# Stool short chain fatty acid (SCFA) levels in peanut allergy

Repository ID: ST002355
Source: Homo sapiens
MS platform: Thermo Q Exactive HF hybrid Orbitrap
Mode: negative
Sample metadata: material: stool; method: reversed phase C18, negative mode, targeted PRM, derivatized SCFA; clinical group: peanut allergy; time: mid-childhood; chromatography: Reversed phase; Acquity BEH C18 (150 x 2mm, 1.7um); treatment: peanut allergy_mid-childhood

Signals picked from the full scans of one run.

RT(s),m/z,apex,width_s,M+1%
498,401.006,6.2e3,2,-
498,246.984,6.1e3,2,-
498,222.983,6.1e3,3,-
498,317.043,6.8e3,5,-
498,363.043,8.0e3,2,-
498,307.875,7.3e3,13,-
498,345.018,6.4e3,5,-
499,248.068,1.4e4,5,-
499,190.947,6.2e3,7,-
499,280.094,3.4e4,4,-
499,166.926,1.2e4,34,-
499,269.026,7.3e3,23,-
499,254.892,6.8e3,2,-
499,227.967,6.3e3,4,-
499,294.110,1.3e4,4,-
499,307.141,1.4e4,5,-
500,333.898,7.1e3,17,-
500,259.856,6.2e3,4,-
500,324.017,8.7e3,38,-
500,433.872,8.2e3,22,-
500,339.113,7.7e3,1,-
500,152.925,4.0e4,69,-
500,225.916,6.8e3,19,-
501,342.121,1.5e4,3,-
501,213.113,9.1e3,9,-
501,321.066,8.8e3,2,-
501,249.964,6.3e3,3,-
501,385.116,8.4e3,2,-
501,201.054,8.4e3,13,-
501,227.011,7.5e3,23,-
501,231.008,7.2e3,5,-
501,355.004,6.2e3,9,-
501,304.918,1.1e4,18,-
501,227.031,6.9e3,5,-
501,186.982,6.1e3,4,-
501,235.991,2.0e4,5,-
501,458.205,1.1e4,2,-
501,256.890,6.1e3,5,-
502,151.039,9.6e3,11,-
502,318.110,7.2e3,2,-
502,247.000,6.4e3,5,-
502,349.938,2.6e4,59,-
502,337.116,6.6e3,2,-
502,305.918,6.6e3,7,-
502,314.851,6.3e3,7,-
502,175.968,6.1e3,2,-
502,325.862,1.4e4,42,-
503,160.892,1.5e4,59,-
503,170.987,1.2e4,8,-
503,352.872,6.7e3,3,-
503,352.175,1.6e4,3,-
503,379.194,1.2e4,3,-
503,286.912,7.7e3,10,-
503,233.024,7.2e3,4,-
503,154.918,7.2e3,12,-
503,218.988,1.8e4,5,-
503,201.932,8.3e3,46,-
503,228.963,8.1e3,16,-
503,222.911,6.8e3,9,-
504,315.192,1.5e4,3,-
504,193.932,1.1e4,55,-
504,207.878,7.7e3,15,-
504,293.026,7.3e3,2,-
504,226.900,6.1e3,7,-
504,165.894,1.3e4,42,-
504,362.941,6.8e3,3,-
504,385.976,9.2e3,3,-
504,327.860,6.2e3,2,-
505,338.100,1.6e4,3,-
505,252.994,7.8e3,5,-
505,411.010,6.6e3,3,-
505,161.893,9.0e3,24,-
505,162.998,8.0e3,6,-
505,287.045,7.8e3,2,-
506,417.117,4.0e4,3,22
506,229.937,6.3e3,3,-
506,355.004,6.2e3,3,-
506,239.092,2.1e4,14,-
506,385.152,1.7e4,3,-
506,188.933,7.3e3,6,-
506,388.171,1.8e4,3,-
506,301.032,9.0e3,25,-
506,249.964,8.7e3,6,-
506,201.113,1.4e4,11,-
506,181.009,7.5e3,25,-
506,168.030,6.8e3,4,-
507,238.047,2.7e4,6,-
507,315.128,8.8e3,12,-
507,393.020,7.2e3,3,-
507,208.072,1.8e4,39,-
507,352.079,9.6e3,3,-
507,286.913,7.8e3,20,-
507,173.828,2.3e4,56,-
507,170.987,1.1e4,6,-
507,403.879,1.0e4,23,-
507,186.929,8.0e3,12,-
507,262.976,6.5e3,10,-
507,496.173,6.3e3,2,-
508,163.897,3.7e4,59,-
508,450.168,1.9e4,3,-
